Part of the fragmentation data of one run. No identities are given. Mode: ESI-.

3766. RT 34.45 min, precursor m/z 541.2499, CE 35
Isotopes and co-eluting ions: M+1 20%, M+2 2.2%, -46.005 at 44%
mz = [203.0847, 217.0981, 277.2336, 311.1356, 365.2863, 377.0428, 379.2300, 409.1319, 421.2443, 451.1752, 479.2455, 481.1590, 487.3463, 493.3307, 495.3163, 497.2476, 505.2928, 523.1617]
relInt = [2, 2, 3, 2, 2, 1, 12, 3, 1, 2, 7, 4, 3, 2, 100, 12, 2, 16]

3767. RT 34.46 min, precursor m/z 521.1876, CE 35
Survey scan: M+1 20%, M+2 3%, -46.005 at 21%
mz = [173.0232, 175.0065, 191.0106, 193.0641, 235.1008, 336.9868, 349.0878, 403.2994, 405.1918, 411.2578, 431.2217, 441.3375, 461.2739, 463.1938, 475.1633, 476.9587, 485.2636, 503.2553]
relInt = [11, 19, 6, 11, 5, 15, 5, 20, 21, 14, 5, 5, 58, 14, 9, 20, 14, 100]

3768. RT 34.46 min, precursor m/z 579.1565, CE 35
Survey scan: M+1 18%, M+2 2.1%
mz = [241.1407, 285.0906, 399.2270, 402.2352, 417.1376, 481.2339, 518.2116, 532.9976, 535.1198, 560.1530, 561.2377]
relInt = [3, 2, 11, 2, 100, 2, 2, 1, 2, 7, 11]

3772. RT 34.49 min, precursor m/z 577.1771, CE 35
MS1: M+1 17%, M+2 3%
mz = [175.1154, 232.9690, 269.2034, 292.8618, 383.2211, 401.1833, 431.2841, 432.2245, 445.3078, 459.2668, 515.0886, 517.2530, 530.2355, 531.2284, 532.9765, 541.2299, 557.7598, 559.1956]
relInt = [3, 3, 16, 1, 24, 44, 3, 2, 2, 6, 9, 18, 1, 3, 9, 9, 2, 100]

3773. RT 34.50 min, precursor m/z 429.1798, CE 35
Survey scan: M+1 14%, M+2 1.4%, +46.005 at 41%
mz = [187.1753, 194.9499, 203.1354, 205.0071, 225.1861, 241.0419, 266.1201, 267.2690, 279.0835, 300.2559, 339.0887, 354.1337, 369.0744, 383.1064, 385.6548, 399.0471, 401.2005, 411.2472]
relInt = [6, 5, 13, 4, 29, 8, 11, 17, 4, 14, 4, 7, 22, 24, 7, 6, 6, 100]

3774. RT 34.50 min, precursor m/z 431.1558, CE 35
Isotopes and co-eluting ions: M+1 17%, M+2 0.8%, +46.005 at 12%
mz = [125.0163, 130.9398, 136.9839, 143.0679, 148.9133, 150.0412, 160.8742, 179.0742, 191.0885, 192.1509, 220.9987, 233.1284, 250.9098, 292.9683, 299.0626, 300.0973, 413.2458, 414.2314]
relInt = [3, 30, 2, 6, 82, 9, 5, 11, 30, 8, 3, 9, 6, 3, 100, 32, 3, 2]

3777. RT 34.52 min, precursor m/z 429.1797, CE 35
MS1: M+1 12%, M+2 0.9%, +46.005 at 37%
mz = [161.1207, 203.2091, 206.9141, 222.0617, 225.2018, 249.1521, 266.2491, 267.0213, 309.2278, 325.2567, 339.2593, 369.1383, 383.1493, 385.0902, 387.0565, 394.3601, 408.4916, 411.0781]
relInt = [5, 15, 5, 7, 100, 5, 13, 34, 18, 12, 8, 13, 11, 29, 5, 5, 8, 89]

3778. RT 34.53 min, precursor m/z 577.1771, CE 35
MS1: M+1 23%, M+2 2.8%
mz = [175.0220, 233.1544, 269.1262, 293.3445, 373.1697, 383.2350, 401.1281, 445.3240, 458.9921, 469.3633, 471.1617, 487.3491, 515.2191, 517.1345, 531.2201, 533.2308, 541.2717, 559.2797]
relInt = [2, 2, 19, 1, 2, 18, 41, 2, 2, 2, 1, 1, 12, 21, 3, 7, 15, 100]

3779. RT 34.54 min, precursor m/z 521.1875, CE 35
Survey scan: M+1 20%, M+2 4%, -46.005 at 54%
mz = [156.9372, 172.9538, 175.0643, 191.1183, 193.0557, 337.1496, 341.2726, 349.1075, 403.3251, 405.3240, 461.2755, 463.2526, 476.2274, 477.1021, 482.3044, 485.2886, 502.7372, 503.3551]
relInt = [8, 21, 19, 11, 14, 14, 8, 7, 12, 27, 60, 8, 7, 27, 10, 14, 10, 100]

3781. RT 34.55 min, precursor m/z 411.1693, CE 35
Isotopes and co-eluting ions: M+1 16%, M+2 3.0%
mz = [125.1419, 126.9879, 140.9983, 142.9973, 145.0421, 147.0745, 155.0424, 159.0581, 165.0639, 170.9450, 173.0922, 183.0302, 200.9904, 219.0655, 351.1934, 364.2099, 393.2014, 395.1944]
relInt = [3, 2, 2, 4, 4, 1, 2, 3, 1, 10, 6, 7, 3, 4, 1, 1, 16, 100]

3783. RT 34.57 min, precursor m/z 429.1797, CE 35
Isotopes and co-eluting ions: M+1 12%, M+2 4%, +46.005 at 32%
mz = [172.8979, 203.1615, 222.9600, 225.0710, 243.2016, 266.1730, 267.1408, 279.2268, 339.1942, 341.3152, 352.9131, 361.2146, 367.1930, 369.2471, 383.2190, 385.0251, 386.4046, 411.2394]
relInt = [5, 10, 12, 59, 6, 33, 10, 4, 18, 12, 7, 5, 10, 15, 12, 12, 5, 100]

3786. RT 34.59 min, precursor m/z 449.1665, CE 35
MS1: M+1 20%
mz = [152.9530, 160.9718, 242.1858, 271.2098, 286.0782, 287.2063, 301.3028, 317.0912, 373.1686, 377.4103, 379.0571, 381.2402, 385.3058, 401.2628, 403.2415, 405.2468, 419.2769, 431.3321]
relInt = [8, 5, 4, 6, 3, 25, 3, 7, 3, 3, 13, 4, 33, 3, 100, 43, 6, 10]

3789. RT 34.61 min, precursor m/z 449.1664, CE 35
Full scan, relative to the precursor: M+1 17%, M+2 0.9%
mz = [178.9758, 185.2058, 269.2641, 273.2278, 284.1281, 285.0439, 286.1834, 287.1808, 300.2092, 301.1942, 341.2120, 372.9346, 379.1465, 385.2196, 388.2512, 403.2104, 405.1855, 431.3684]
relInt = [6, 3, 4, 3, 5, 11, 5, 8, 5, 7, 4, 3, 13, 12, 4, 100, 90, 13]

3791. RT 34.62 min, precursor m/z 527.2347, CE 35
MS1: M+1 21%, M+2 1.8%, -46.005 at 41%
mz = [157.0006, 175.0089, 193.1339, 203.0217, 345.2650, 347.1025, 351.2665, 391.3126, 407.1581, 409.1785, 411.3632, 440.9327, 465.3282, 467.3025, 481.2109, 483.1376, 509.2446]
relInt = [3, 1, 2, 2, 1, 2, 13, 1, 1, 2, 1, 2, 2, 6, 100, 3, 17]

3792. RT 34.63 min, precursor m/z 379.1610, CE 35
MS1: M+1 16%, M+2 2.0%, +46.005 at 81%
mz = [112.9901, 124.9780, 130.9774, 143.0805, 148.9814, 159.0915, 161.0327, 199.1987, 215.1800, 217.1492, 233.1454, 247.1256, 293.0108, 361.1888]
relInt = [3, 2, 2, 2, 1, 3, 35, 2, 2, 3, 5, 100, 3, 9]

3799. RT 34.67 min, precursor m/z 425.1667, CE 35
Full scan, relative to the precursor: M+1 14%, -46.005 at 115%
mz = [233.1152, 243.2168, 250.9975, 263.1709, 278.2792, 283.2782, 285.0832, 289.0479, 293.2903, 305.1428, 345.1620, 379.1881, 381.3226, 389.1715, 393.2403, 395.3918, 407.1368, 415.1777]
relInt = [10, 13, 13, 13, 10, 19, 36, 9, 100, 27, 10, 10, 38, 13, 16, 9, 21, 13]

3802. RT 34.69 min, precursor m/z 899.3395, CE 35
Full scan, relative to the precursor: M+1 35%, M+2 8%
mz = [345.0682, 363.2139, 373.1727, 405.2551, 423.2444, 448.9539, 481.2944, 720.3173, 723.5182, 737.2317, 813.3388, 855.3736, 863.1469, 881.2668, 884.0745]
relInt = [18, 3, 1, 100, 2, 34, 2, 1, 1, 2, 2, 2, 2, 5, 2]

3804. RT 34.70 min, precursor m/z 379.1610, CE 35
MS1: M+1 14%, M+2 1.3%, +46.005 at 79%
mz = [112.9895, 125.0234, 131.0576, 143.0045, 148.8721, 158.9827, 160.9494, 215.0752, 217.2343, 233.1008, 247.0591, 293.0779, 343.3761, 361.2862]
relInt = [4, 2, 2, 4, 2, 3, 38, 1, 6, 5, 100, 3, 1, 9]

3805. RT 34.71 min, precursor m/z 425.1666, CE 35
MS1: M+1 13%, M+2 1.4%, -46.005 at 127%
mz = [123.0643, 157.1082, 175.1261, 244.8852, 262.2990, 263.1425, 281.1409, 285.0847, 293.2571, 364.2121, 365.2651, 378.8599, 381.2978, 382.0760, 383.1456, 393.0251, 407.0315, 408.1556]
relInt = [12, 14, 24, 12, 13, 16, 9, 42, 100, 20, 20, 9, 22, 17, 28, 24, 29, 7]

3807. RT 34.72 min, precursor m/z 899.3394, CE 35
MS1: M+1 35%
mz = [345.2403, 363.2498, 405.1230, 448.9109, 716.4091, 736.5374, 855.0581, 864.5424]
relInt = [7, 8, 100, 48, 1, 1, 2, 2]

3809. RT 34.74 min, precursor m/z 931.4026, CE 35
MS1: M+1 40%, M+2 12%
mz = [589.5134, 723.4443, 751.3254, 846.5342, 871.2132]
relInt = [100, 42, 37, 56, 27]

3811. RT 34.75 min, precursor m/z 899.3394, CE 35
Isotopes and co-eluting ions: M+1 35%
mz = [344.9393, 347.1235, 359.2948, 363.2405, 405.1966, 406.2889, 417.4847, 448.8625, 449.8361, 524.2004, 594.1034, 702.7930, 814.2214, 841.1125, 856.2964, 864.5117, 881.9846]
relInt = [20, 2, 4, 7, 100, 77, 14, 34, 35, 5, 9, 4, 12, 6, 19, 4, 20]

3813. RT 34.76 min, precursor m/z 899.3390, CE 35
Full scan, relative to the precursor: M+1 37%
mz = [267.0579, 270.1716, 345.2168, 363.1005, 405.2017, 416.0660, 448.2764, 448.9990, 464.6579, 812.8542]
relInt = [2, 1, 16, 2, 100, 1, 4, 32, 2, 1]

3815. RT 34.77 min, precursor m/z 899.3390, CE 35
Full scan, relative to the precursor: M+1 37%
mz = [343.3858, 345.2594, 349.2160, 364.1451, 405.1781, 406.1636, 449.0767, 450.1339, 618.2796, 738.1545, 777.3693, 795.1612, 805.9531, 812.0117, 814.2575, 838.4755, 882.2512, 883.5715]
relInt = [9, 26, 4, 16, 100, 88, 65, 4, 5, 3, 10, 8, 4, 6, 34, 15, 7, 9]

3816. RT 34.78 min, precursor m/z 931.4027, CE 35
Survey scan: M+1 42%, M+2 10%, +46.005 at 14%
mz = [448.2946, 486.1327, 751.1662, 802.6005, 845.4798, 911.9079, 913.5626]
relInt = [75, 36, 21, 27, 100, 84, 91]

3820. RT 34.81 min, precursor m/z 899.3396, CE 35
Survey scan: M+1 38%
mz = [345.2048, 346.1863, 356.3378, 363.2952, 405.0932, 406.1106, 446.0088, 447.9214, 448.9625, 449.9675, 623.3060, 706.5108, 718.1909, 724.1255, 814.0235, 850.2916, 856.4651, 882.4377]
relInt = [4, 8, 5, 14, 100, 53, 6, 3, 44, 27, 7, 3, 3, 3, 8, 5, 15, 10]

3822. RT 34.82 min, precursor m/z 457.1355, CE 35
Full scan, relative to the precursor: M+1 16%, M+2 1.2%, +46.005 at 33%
mz = [163.0290, 205.0549, 293.1797, 325.1021, 337.1227, 439.1913]
relInt = [100, 12, 2, 5, 2, 5]

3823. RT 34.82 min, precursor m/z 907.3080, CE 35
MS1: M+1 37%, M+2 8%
mz = [778.4110, 821.7172]
relInt = [100, 76]

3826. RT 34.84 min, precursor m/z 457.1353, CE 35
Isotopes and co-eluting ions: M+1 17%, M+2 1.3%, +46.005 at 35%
mz = [162.9589, 191.1246, 205.0240, 293.1470, 294.9646, 325.1004, 337.0874, 439.3650]
relInt = [100, 1, 13, 2, 1, 4, 1, 2]

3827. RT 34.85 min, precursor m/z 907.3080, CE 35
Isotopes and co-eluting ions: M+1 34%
mz = [687.3776, 742.3463, 778.4150, 803.6345, 821.2261]
relInt = [25, 23, 51, 17, 100]

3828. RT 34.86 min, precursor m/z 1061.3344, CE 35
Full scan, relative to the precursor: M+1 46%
mz = [494.3809, 510.2964, 579.3217, 791.5390, 966.8501, 1042.0663]
relInt = [37, 65, 100, 49, 72, 98]

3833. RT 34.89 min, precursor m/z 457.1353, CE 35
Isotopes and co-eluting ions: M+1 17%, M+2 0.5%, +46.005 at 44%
mz = [162.9902, 205.0092, 293.1239, 325.0327, 439.2456]
relInt = [100, 10, 1, 4, 1]

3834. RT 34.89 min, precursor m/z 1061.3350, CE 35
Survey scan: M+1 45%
mz = [633.4955, 932.3850, 1042.5074]
relInt = [30, 84, 100]

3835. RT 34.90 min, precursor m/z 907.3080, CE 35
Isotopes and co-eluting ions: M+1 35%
mz = [323.0946, 533.1630, 571.2973, 701.6824, 775.3862, 789.6538, 871.3074, 888.1472]
relInt = [100, 24, 44, 27, 28, 34, 80, 41]

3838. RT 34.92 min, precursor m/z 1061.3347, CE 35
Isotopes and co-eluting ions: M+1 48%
mz = [615.1823, 851.6846, 920.0076, 1017.1355, 1038.9597, 1043.3215]
relInt = [100, 54, 85, 37, 69, 58]

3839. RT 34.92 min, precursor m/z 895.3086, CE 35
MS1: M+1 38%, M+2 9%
mz = [345.2375, 405.2322, 445.2587, 446.1751, 448.3568, 449.1929, 645.5886, 714.3140, 741.1622, 850.5562, 877.2404]
relInt = [1, 14, 100, 2, 1, 5, 1, 1, 1, 1, 3]

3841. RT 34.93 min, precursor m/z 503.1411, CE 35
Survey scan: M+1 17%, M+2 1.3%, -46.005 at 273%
mz = [197.1953, 262.9275, 311.3383, 323.1695, 341.1549, 359.1671, 383.2072, 397.1512, 409.2665, 413.1628, 417.1592, 443.2265, 457.2567, 459.2613, 461.2739, 467.1441, 473.1166, 485.2537]
relInt = [10, 13, 7, 32, 98, 18, 14, 10, 12, 65, 11, 8, 100, 25, 9, 18, 8, 42]

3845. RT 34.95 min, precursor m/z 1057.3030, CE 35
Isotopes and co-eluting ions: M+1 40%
mz = [345.0278, 444.9739, 561.3541, 915.2230, 996.4851, 1012.9569]
relInt = [87, 62, 70, 57, 100, 78]

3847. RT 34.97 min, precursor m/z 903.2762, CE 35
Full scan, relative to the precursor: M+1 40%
mz = [427.4988, 445.1540, 545.3872, 721.6289, 741.0542, 884.9378]
relInt = [8, 100, 3, 13, 5, 3]

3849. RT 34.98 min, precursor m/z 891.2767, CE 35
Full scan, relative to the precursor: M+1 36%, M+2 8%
mz = [445.1841]
relInt = [100]

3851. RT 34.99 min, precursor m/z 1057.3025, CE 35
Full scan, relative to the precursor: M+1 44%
mz = [915.5049, 917.1547]
relInt = [100, 78]

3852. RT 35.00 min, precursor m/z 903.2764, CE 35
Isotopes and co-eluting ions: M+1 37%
mz = [445.2070, 457.2333, 489.2396, 508.3113, 710.2756, 727.1773, 815.0615]
relInt = [100, 8, 5, 8, 6, 11, 14]

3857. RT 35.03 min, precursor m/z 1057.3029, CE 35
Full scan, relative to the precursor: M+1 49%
mz = [665.0720, 845.2971, 992.9209]
relInt = [78, 100, 79]

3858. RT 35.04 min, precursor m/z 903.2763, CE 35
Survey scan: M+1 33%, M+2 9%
mz = [603.5025, 723.1432, 737.2108, 794.8851, 885.3506]
relInt = [22, 64, 79, 45, 100]

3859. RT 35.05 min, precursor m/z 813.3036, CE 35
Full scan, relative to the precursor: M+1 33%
mz = [367.2672, 382.9442, 445.3824, 549.1092, 600.2143, 610.8795, 651.3779, 659.3126, 665.0322, 679.3729, 680.3948, 697.3350, 723.2283, 753.1982, 765.0468, 769.3025, 781.3855, 795.3565]
relInt = [15, 10, 100, 12, 14, 10, 9, 26, 34, 11, 11, 29, 20, 12, 9, 18, 9, 63]

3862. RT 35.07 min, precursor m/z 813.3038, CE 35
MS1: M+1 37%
mz = [355.1221, 367.1213, 445.2345, 454.8925, 485.3120, 563.5214, 582.3642, 589.7002, 647.3430, 651.1518, 654.5180, 722.8627, 726.0620, 768.7180, 795.2126]
relInt = [16, 32, 100, 19, 16, 25, 30, 17, 42, 20, 16, 25, 28, 11, 56]

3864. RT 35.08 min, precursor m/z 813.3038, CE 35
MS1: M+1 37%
mz = [302.0971, 330.2836, 411.9453, 454.8931, 571.2779, 634.5752, 652.2418, 666.2891, 680.1522, 681.3375, 699.5070, 736.2494, 744.6024, 756.5529, 767.9095, 770.6107, 777.9935, 796.3032]
relInt = [10, 6, 6, 6, 7, 14, 18, 14, 12, 12, 27, 10, 7, 32, 6, 21, 30, 100]

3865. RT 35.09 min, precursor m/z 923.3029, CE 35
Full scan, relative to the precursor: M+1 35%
mz = [345.0898]
relInt = [100]

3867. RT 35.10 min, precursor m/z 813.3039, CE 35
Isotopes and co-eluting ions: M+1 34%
mz = [383.1196, 445.1584, 489.0011, 526.0668, 569.1797, 629.2628, 651.3108, 665.3839, 675.8318, 698.6187, 769.5486, 783.4619, 792.8618, 794.3356, 796.4261]
relInt = [15, 42, 12, 21, 16, 34, 36, 11, 21, 53, 46, 24, 100, 12, 12]

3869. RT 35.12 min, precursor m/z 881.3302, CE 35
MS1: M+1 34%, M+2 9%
mz = [272.1543, 312.7818, 383.3351, 433.2545, 445.2567, 563.7344, 574.1934, 673.3464, 683.4328, 705.1489, 741.3826, 752.4830, 814.2137, 836.9807, 837.6119, 850.6312, 859.2202, 863.1546]
relInt = [3, 4, 3, 4, 100, 3, 4, 4, 3, 2, 5, 4, 4, 9, 12, 6, 3, 6]

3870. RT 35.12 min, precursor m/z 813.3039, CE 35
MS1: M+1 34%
mz = [525.2836, 544.1091, 618.4174, 652.3088, 681.1590, 682.0479, 691.3090, 695.2368, 699.3398, 722.4210, 777.6713, 778.6119, 796.6627]
relInt = [20, 31, 18, 13, 100, 19, 12, 16, 59, 18, 12, 32, 29]

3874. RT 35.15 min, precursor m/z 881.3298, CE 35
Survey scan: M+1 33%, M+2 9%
mz = [391.3958, 445.2379, 447.4327, 467.2002, 517.2830, 529.1852, 539.2243, 555.3718, 608.9407, 621.1331, 650.5423, 687.3765, 752.3521, 787.1094, 795.3449, 808.5703, 837.4003, 863.5806]
relInt = [2, 100, 3, 6, 3, 6, 3, 3, 6, 5, 2, 4, 4, 7, 2, 5, 6, 4]

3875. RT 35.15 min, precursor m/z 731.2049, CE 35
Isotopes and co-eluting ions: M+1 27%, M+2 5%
mz = [263.8265, 390.2793, 445.1807, 507.1488, 541.3591, 558.5989, 565.2845, 566.1823, 569.5647, 577.4720, 579.1693, 625.4105, 697.2156, 713.2333]
relInt = [12, 46, 100, 15, 29, 20, 11, 38, 12, 9, 26, 17, 16, 34]

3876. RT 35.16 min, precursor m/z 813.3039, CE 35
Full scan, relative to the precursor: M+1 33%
mz = [308.1552, 337.1273, 441.4796, 464.1011, 498.8867, 550.3214, 558.3500, 635.4974, 652.3006, 653.1790, 660.3919, 666.3598, 681.2706, 693.5056, 699.4422, 718.5819, 732.3498, 796.6514]
relInt = [23, 19, 25, 20, 16, 40, 34, 11, 80, 39, 46, 44, 99, 47, 100, 17, 44, 35]

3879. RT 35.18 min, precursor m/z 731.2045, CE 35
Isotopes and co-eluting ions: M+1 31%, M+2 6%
mz = [217.1324, 387.1467, 393.2573, 445.0986, 464.1840, 568.2677, 589.4936, 598.3074, 616.0627, 647.5145, 651.4561, 685.3596, 686.6503, 710.4965, 712.1169, 712.7417]
relInt = [58, 30, 51, 100, 42, 74, 54, 62, 89, 54, 56, 44, 67, 58, 66, 43]

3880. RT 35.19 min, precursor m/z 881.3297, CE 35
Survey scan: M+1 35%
mz = [313.1956, 393.3147, 402.9492, 445.2255, 499.0671, 621.1999, 684.3300, 722.3745, 745.2130, 752.4054, 790.8157, 819.5280, 837.3150, 850.6304, 856.0647, 858.9464, 861.2250, 863.4399]
relInt = [4, 3, 7, 100, 3, 2, 3, 6, 2, 8, 5, 5, 3, 5, 4, 5, 4, 17]

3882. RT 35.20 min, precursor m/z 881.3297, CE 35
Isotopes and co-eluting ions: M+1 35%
mz = [346.1472, 398.1980, 413.8723, 445.4554, 540.4392, 568.3056, 574.3972, 706.6732, 722.5786, 767.3499, 795.5136, 839.2050, 840.5347, 850.7319, 864.5854]
relInt = [24, 14, 11, 100, 13, 12, 28, 11, 12, 25, 17, 17, 24, 19, 22]

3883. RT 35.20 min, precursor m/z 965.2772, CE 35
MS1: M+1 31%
mz = [519.0428, 695.1657, 782.4470, 839.2017]
relInt = [100, 71, 47, 57]

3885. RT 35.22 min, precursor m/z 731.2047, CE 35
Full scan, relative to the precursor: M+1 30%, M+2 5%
mz = [299.3688, 398.0274, 419.7729, 439.2484, 445.0896, 463.2623, 477.5221, 481.4646, 503.2651, 505.1697, 507.4808, 541.8480, 553.3482, 566.1137, 638.9642, 669.0632, 687.3709, 713.3109]
relInt = [14, 32, 27, 32, 33, 51, 24, 28, 19, 20, 72, 20, 18, 26, 86, 16, 100, 39]

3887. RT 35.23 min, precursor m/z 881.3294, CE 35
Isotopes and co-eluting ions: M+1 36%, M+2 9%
mz = [310.3781, 414.3014, 435.8804, 445.2906, 446.0942, 499.0381, 668.3699, 707.3205, 798.2787, 838.2336, 852.9197]
relInt = [24, 27, 13, 100, 63, 12, 13, 12, 32, 43, 16]

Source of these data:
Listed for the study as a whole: Petroselinum crispum, blank sample
Instrument: LTQ-FT (Thermo Fisher Scientific)
This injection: organism: Petroselinum crispum; cultivar: Paramount; tissue: shoot; treatment: greenhouse grown, 34S labeled
Study: LC-MS analysis of parsley
